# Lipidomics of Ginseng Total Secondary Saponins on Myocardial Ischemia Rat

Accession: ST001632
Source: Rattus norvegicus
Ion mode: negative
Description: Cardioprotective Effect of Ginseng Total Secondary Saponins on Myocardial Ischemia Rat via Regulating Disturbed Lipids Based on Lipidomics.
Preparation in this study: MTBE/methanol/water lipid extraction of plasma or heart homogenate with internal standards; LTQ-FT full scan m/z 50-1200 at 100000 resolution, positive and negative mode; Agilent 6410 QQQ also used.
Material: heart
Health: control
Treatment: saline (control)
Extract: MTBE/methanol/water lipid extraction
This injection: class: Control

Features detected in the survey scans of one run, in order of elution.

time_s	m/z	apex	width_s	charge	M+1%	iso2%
740	826.844	3.3e3	5	-	-	-
740	826.867	3.2e3	4	-	-	-
740	826.186	3.0e3	4	-	-	-
740	826.052	2.5e3	4	3	229	-
740	870.586	2.5e3	5	-	-	-
740	788.482	2.5e3	6	-	-	-
740	825.911	2.0e3	5	3	203	-
741	856.509	1.0e4	6	-	-	-
741	843.549	8.8e3	6	-	-	-
741	904.570	5.4e3	8	-	-	-
741	826.785	4.5e3	5	-	-	-
741	826.851	4.0e3	7	-	-	-
741	826.119	3.5e3	7	-	-	-
741	826.818	3.5e3	4	-	-	-
741	826.946	3.4e3	4	-	-	-
741	826.258	3.2e3	6	2	162	-
741	773.538	2.5e3	7	-	-	-
741	825.941	1.9e3	4	3	176	-
743	864.576	9.2e3	9	1	69	-
744	793.534	4.6e3	5	-	-	-
744	803.645	4.2e3	6	-	-	-
744	803.587	4.0e3	10	-	-	-
744	442.780	8.8e3	4	-	-	-
744	911.564	7.7e3	8	-	-	-
744	886.519	7.5e3	6	-	-	-
744	819.550	5.6e3	7	-	-	-
744	802.311	3.9e3	4	3	140	-
744	803.685	3.3e3	5	-	-	-
744	802.162	2.4e3	4	-	-	-
744	802.299	2.1e3	10	-	-	-
744	803.701	2.1e3	6	-	-	-
745	953.536	9.9e3	6	-	-	-
745	921.567	7.8e3	11	-	-	-
745	768.554	7.6e3	7	-	-	-
745	721.501	5.5e3	6	-	-	-
745	802.375	4.4e3	7	3	110	-
746	414.292	9.9e3	5	-	-	-
746	761.581	8.2e3	5	-	-	-
746	430.774	6.3e3	5	-	-	-
746	818.546	5.3e3	5	-	-	-
747	747.553	3.6e3	4	-	-	-
747	747.471	2.3e3	5	-	-	-
747	414.795	1.7e3	6	-	-	-
749	815.504	7.9e3	6	-	-	-
750	797.533	9.7e3	4	-	-	-
751	849.465	3.3e3	7	-	-	-
752	824.484	3.5e3	6	-	-	-
752	879.379	2.6e3	4	-	-	-
753	868.561	1.1e4	5	-	-	-
753	866.591	7.8e3	7	1	53	-
753	841.520	3.0e3	4	-	-	-
753	878.930	2.9e3	6	-	-	-
753	878.827	2.4e3	4	-	-	-
753	838.562	2.4e3	5	-	-	-
754	884.562	8.8e3	4	-	-	-
754	904.605	8.6e3	4	-	-	-
754	804.194	5.3e3	5	-	-	-
756	837.547	1.0e4	5	-	-	-
756	842.592	8.7e3	5	-	-	-
757	750.544	1.0e4	6	-	-	-
757	791.497	6.3e3	6	1	51	-
758	791.607	3.7e3	6	-	-	-
758	440.303	3.4e3	8	-	-	-
759	853.531	4.0e3	10	-	-	-
759	790.244	2.2e3	6	-	-	-
760	744.554	9.4e3	6	-	-	-
761	855.494	7.1e3	4	-	-	-
761	854.302	6.2e3	4	2	108	-
761	854.868	5.7e3	6	2	80	-
761	855.294	5.2e3	4	3	188	-
761	854.114	3.8e3	4	3	245	-
761	854.234	3.7e3	4	-	-	-
761	854.281	3.5e3	7	-	-	-
761	791.724	2.9e3	4	-	-	-
761	854.189	2.7e3	4	-	-	-
761	855.996	2.6e3	5	-	-	-
761	790.305	2.0e3	6	3	213	-
762	844.562	1.2e4	8	1	51	-
762	816.554	8.0e3	5	-	-	-
762	854.822	7.4e3	4	-	-	-
762	855.466	7.0e3	4	-	-	-
762	871.579	6.5e3	7	-	-	-
762	854.328	5.3e3	4	2	139	-
762	855.007	4.9e3	4	-	-	-
762	854.911	4.8e3	7	3	89	-
762	854.928	4.4e3	4	2	133	-
762	855.415	4.4e3	7	-	-	-
762	854.947	4.2e3	4	2	143	-
762	854.273	3.8e3	6	-	-	-
762	855.052	3.0e3	4	3	139	-
763	728.523	1.1e4	8	-	-	-
763	854.098	2.8e3	4	3	242	-
764	830.328	6.7e3	4	2	73	-
764	830.265	6.1e3	4	2	107	-
764	831.738	5.4e3	5	-	-	-
764	830.281	5.3e3	4	2	139	-
764	831.753	5.3e3	4	-	-	-
764	830.336	4.9e3	6	2	88	-
764	830.820	4.6e3	5	-	-	-
764	831.772	3.9e3	4	-	-	-
764	830.015	2.9e3	7	3	240	-
765	820.562	1.2e4	5	1	64	-
765	863.564	8.2e3	5	-	-	-
765	830.795	6.7e3	5	-	-	-
765	830.869	5.7e3	5	1	49	-
765	830.320	5.1e3	5	2	96	-
765	830.290	4.7e3	4	2	137	-
765	830.886	4.0e3	5	2	84	-
765	829.967	3.3e3	6	3	137	-
765	830.978	3.1e3	5	-	-	-
765	830.113	2.8e3	6	-	-	-
766	770.569	1.2e4	6	1	57	-
766	829.892	2.8e3	4	-	-	-
767	847.581	7.4e3	5	-	-	-
768	792.575	9.9e3	8	1	40	-
768	766.856	4.2e3	4	2	62	-
769	829.533	7.1e3	9	-	-	-
769	766.762	5.5e3	4	-	-	-
769	766.278	3.7e3	4	2	144	-
769	767.380	3.0e3	7	-	-	-
770	908.602	1.0e4	5	-	-	-
770	850.500	9.7e3	5	-	-	-
770	766.754	6.0e3	6	-	-	-
770	766.826	5.9e3	4	-	-	-
770	766.739	5.9e3	6	-	-	-
770	766.768	5.9e3	6	-	-	-
770	766.294	4.7e3	4	2	96	-
770	766.287	4.6e3	6	2	117	-
770	766.847	4.5e3	7	-	-	-
770	766.272	4.2e3	9	2	126	-
770	766.148	3.7e3	4	-	-	-
770	766.252	2.8e3	6	-	-	-
770	767.110	2.6e3	4	3	159	-
770	766.175	2.6e3	6	-	-	-
770	767.241	2.4e3	6	-	-	-
772	742.742	2.9e3	5	-	-	-
772	743.194	1.5e3	6	-	-	-
773	805.533	4.6e3	7	-	-	-
773	814.560	4.5e3	6	-	-	-
773	742.860	3.2e3	6	-	-	-
775	950.609	9.8e3	5	-	-	-
775	441.310	4.9e3	5	-	-	-
776	878.513	1.0e4	7	-	-	-
776	858.526	8.4e3	7	1	44	-
776	912.594	7.4e3	4	-	-	-
776	850.559	6.6e3	18	-	-	-
776	902.512	6.0e3	12	-	-	-
776	879.593	4.9e3	12	-	-	-
776	790.518	2.9e3	4	-	-	-
777	730.538	1.2e4	4	1	59	-
777	740.492	8.4e3	8	-	-	-
777	828.576	7.6e3	9	-	-	-
777	740.523	7.5e3	7	-	-	-
777	886.555	7.1e3	7	-	-	-
777	742.520	5.1e3	5	-	-	-
777	738.507	4.5e3	6	-	-	-
777	949.669	2.8e3	4	-	-	-
777	882.572	2.2e3	5	-	-	-
778	1030.666	9.2e3	4	-	-	-
778	852.575	6.0e3	13	-	-	-
779	908.638	9.0e3	7	1	70	-
779	832.938	3.5e3	4	-	-	-
780	702.544	1.2e4	6	-	-	-
780	833.539	4.8e3	6	-	-	-
780	450.297	4.2e3	7	-	-	-
780	878.531	4.0e3	8	-	-	-
780	832.064	3.4e3	5	3	121	-
780	832.341	3.2e3	5	2	147	-
780	832.927	2.9e3	4	-	-	-
780	832.201	2.5e3	4	-	-	-
780	833.735	2.4e3	4	-	-	-
780	832.159	2.0e3	6	-	-	-
781	401.819	7.2e3	6	-	-	-
781	832.836	4.3e3	6	-	-	-
781	832.292	3.9e3	4	2	124	-
781	832.316	3.7e3	6	2	95	-
781	832.254	3.5e3	5	2	163	-
781	833.725	3.4e3	9	-	-	-
781	832.125	3.1e3	4	3	185	-
781	832.277	3.1e3	6	2	151	-
781	832.308	3.1e3	8	2	119	-
781	832.885	2.9e3	4	-	-	-
781	833.002	2.7e3	6	2	137	-
781	832.351	2.7e3	9	2	85	-
781	832.954	2.4e3	5	2	85	-
781	833.021	2.4e3	5	-	-	-
781	833.038	2.2e3	5	-	-	-
781	833.171	2.2e3	5	3	173	-
781	832.213	2.1e3	5	-	-	-
782	806.569	1.1e4	6	1	40	-
782	887.589	8.3e3	6	-	-	-
782	793.599	8.1e3	4	1	54	-
782	939.603	7.5e3	9	-	-	-
782	1014.710	7.1e3	6	-	-	-
782	820.618	6.1e3	7	-	-	-
782	824.542	3.2e3	13	-	-	-
782	832.358	3.2e3	4	2	103	-
782	833.446	2.5e3	4	3	98	-
782	833.804	2.5e3	5	-	-	-
782	832.894	2.4e3	6	-	-	-
